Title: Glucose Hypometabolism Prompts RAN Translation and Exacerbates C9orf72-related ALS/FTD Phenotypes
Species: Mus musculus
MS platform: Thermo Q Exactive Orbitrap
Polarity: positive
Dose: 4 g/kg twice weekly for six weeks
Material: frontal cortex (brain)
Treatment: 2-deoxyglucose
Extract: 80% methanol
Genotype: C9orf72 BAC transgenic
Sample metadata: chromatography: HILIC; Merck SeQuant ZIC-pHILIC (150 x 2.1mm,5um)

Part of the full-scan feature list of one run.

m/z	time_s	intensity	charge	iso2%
132.065	724	7.1e4	-	-
135.041	724	5.1e4	-	-
241.985	724	4.1e4	-	-
192.069	724	3.9e4	-	-
344.094	725	3.9e5	1	-
280.102	725	3.9e5	-	-
106.050	725	3.6e5	-	-
276.013	725	1.7e5	-	-
166.086	725	1.4e5	-	-
276.154	725	1.3e5	-	-
199.034	725	1.2e5	-	-
182.063	725	1.1e5	-	-
133.060	725	9.8e4	-	-
210.075	725	9.1e4	-	-
122.081	725	7.7e4	-	-
297.980	725	7.5e4	-	-
134.039	725	7.0e4	-	-
228.122	725	6.2e4	-	-
339.069	725	5.7e4	-	-
156.026	725	5.7e4	-	-
360.068	725	5.6e4	-	-
255.028	725	5.5e4	-	-
150.058	725	5.1e4	-	-
172.096	725	4.3e4	-	-
223.089	725	3.9e4	-	-
228.097	725	3.7e4	-	-
285.120	726	1.5e5	-	-
220.018	726	1.4e5	-	-
500.089	726	1.3e5	-	-
466.061	726	8.3e4	-	-
124.075	726	6.7e4	-	-
79.989	726	5.6e4	-	-
484.275	726	5.3e4	-	-
309.164	726	5.3e4	-	-
389.130	726	5.1e4	-	-
185.114	726	5.0e4	-	-
122.060	726	4.6e4	-	-
212.031	726	4.5e4	-	-
311.097	726	2.5e4	-	-
304.160	728	2.0e5	-	-
308.075	728	1.2e5	-	-
290.134	728	1.1e5	-	-
347.024	728	8.2e4	-	-
174.127	728	8.0e4	-	-
239.031	728	7.0e4	-	-
610.182	728	5.6e4	-	-
395.066	728	5.5e4	-	-
279.118	728	3.1e4	-	-
342.068	729	2.3e5	-	-
212.042	729	2.3e5	-	-
257.041	729	8.5e4	-	-
278.097	729	4.6e4	-	-
221.076	730	2.5e5	-	-
569.054	730	9.7e4	-	-
257.089	730	8.6e4	-	-
194.048	730	8.2e4	-	-
506.012	730	5.2e4	-	-
383.216	730	5.1e4	-	-
346.160	730	3.2e4	-	-
216.086	731	4.7e5	1	-
219.097	731	2.3e5	-	-
161.078	731	8.8e4	-	-
170.096	731	7.8e4	-	-
250.050	731	6.2e4	-	-
227.114	731	4.4e4	-	-
156.101	731	4.4e4	-	-
349.116	731	3.2e4	-	-
152.127	732	3.3e5	-	-
450.017	732	2.7e5	1	-
239.138	732	1.4e5	-	-
615.152	732	1.1e5	1	-
296.097	732	5.2e4	-	-
234.110	732	5.0e4	-	-
319.123	732	4.8e4	-	-
198.075	732	4.2e4	-	-
444.200	732	3.6e4	-	-
108.068	732	2.7e4	-	-
263.052	732	2.6e4	-	-
178.105	734	6.7e4	-	-
855.063	734	5.6e4	-	-
257.149	734	5.6e4	-	-
133.074	734	4.8e4	-	-
405.198	734	4.6e4	-	-
256.165	734	4.3e4	-	-
216.160	734	3.1e4	-	-
245.076	734	2.6e4	-	-
262.102	735	4.6e5	1	-
74.096	735	4.3e5	-	-
241.048	735	3.9e5	-	-
338.075	735	2.8e5	-	-
190.107	735	1.3e5	-	-
287.052	735	1.1e5	-	-
284.078	735	9.0e4	-	-
357.054	735	7.4e4	-	-
127.086	735	7.1e4	-	-
146.081	735	7.1e4	-	-
285.068	735	5.9e4	-	-
271.035	735	4.6e4	-	-
164.081	735	3.8e4	-	-
202.107	735	3.3e4	-	-
205.118	736	2.8e5	-	-
263.086	736	7.1e4	-	-
160.096	736	5.7e4	-	-
200.022	736	5.5e4	-	-
874.095	736	4.1e4	-	-
181.096	736	3.4e4	-	-
230.149	736	3.4e4	-	-
128.081	736	3.0e4	-	-
186.034	736	2.8e4	-	-
186.112	736	2.5e4	-	-
305.108	736	2.5e4	-	-
469.048	737	9.5e4	-	-
244.092	737	8.5e4	-	-
346.039	737	6.0e4	-	-
302.242	737	4.4e4	-	-
394.126	737	3.3e4	-	-
237.107	738	1.4e5	-	-
630.069	738	1.3e5	-	-
422.034	738	1.1e5	-	-
117.102	738	8.3e4	-	-
140.037	738	5.6e4	-	-
405.008	738	4.8e4	-	-
524.101	738	4.1e4	-	-
689.208	738	4.1e4	-	-
291.154	738	3.5e4	-	-
92.070	738	3.3e4	-	-
290.145	738	3.1e4	-	-
266.159	740	1.7e5	-	-
273.147	740	6.7e4	-	-
490.072	740	4.8e4	-	-
620.097	740	4.3e4	-	-
290.268	740	4.2e4	-	-
776.081	740	3.7e4	-	-
522.201	740	3.2e4	-	-
132.081	740	3.1e4	-	-
795.112	740	3.1e4	-	-
228.145	740	3.0e4	-	-
163.139	740	2.9e4	-	-
130.097	740	2.5e4	-	-
371.035	741	2.1e5	-	-
233.041	741	8.0e4	-	-
351.040	741	6.8e4	-	-
133.074	741	4.1e4	-	-
697.099	741	4.1e4	-	-
195.087	741	2.5e4	-	-
249.053	742	3.9e5	1	-
323.108	742	5.6e4	-	-
212.086	742	4.6e4	-	-
215.094	742	3.5e4	-	-
178.072	742	2.9e4	-	-
203.048	742	2.5e4	-	-
168.076	742	2.5e4	-	-
684.253	743	2.4e5	1	-
255.064	743	1.2e5	-	-
188.055	743	8.1e4	-	-
579.072	743	4.9e4	-	-
144.617	743	4.8e4	-	-
758.219	743	2.7e4	-	-
266.087	743	2.7e4	-	-
168.065	745	4.2e5	1	-
140.107	745	1.3e5	-	-
706.063	745	1.3e5	-	-
447.030	745	1.2e5	-	-
218.983	745	6.4e4	-	-
127.039	745	6.3e4	-	-
459.901	745	3.7e4	-	-
156.065	745	3.6e4	-	-
602.099	745	2.8e4	-	-
139.123	745	2.8e4	-	-
126.127	746	1.1e5	-	-
260.010	746	5.1e4	-	-
98.060	746	3.2e4	-	-
75.100	746	2.6e4	-	-
433.885	747	2.8e5	-	-
336.893	747	2.4e5	-	-
116.010	747	1.4e5	-	-
196.960	747	1.3e5	-	-
256.927	747	8.5e4	-	-
507.917	747	6.6e4	-	-
311.963	747	6.5e4	-	-
294.937	747	6.2e4	-	-
409.940	747	4.9e4	-	-
392.913	747	4.7e4	-	-
213.987	747	4.2e4	-	-
103.955	747	4.1e4	-	-
218.942	747	3.0e4	-	-
160.133	747	2.7e4	-	-
108.044	747	2.7e4	-	-
414.895	747	2.7e4	-	-
645.129	747	2.5e4	-	-
416.859	748	4.6e5	-	-
140.010	748	2.0e5	-	-
254.041	748	1.8e5	-	-
353.919	748	1.3e5	-	-
400.899	748	1.1e5	-	-
487.115	748	1.1e5	-	-
391.283	748	1.1e5	-	-
98.984	748	1.1e5	-	-
248.087	748	1.0e5	-	-
373.910	748	6.6e4	-	-
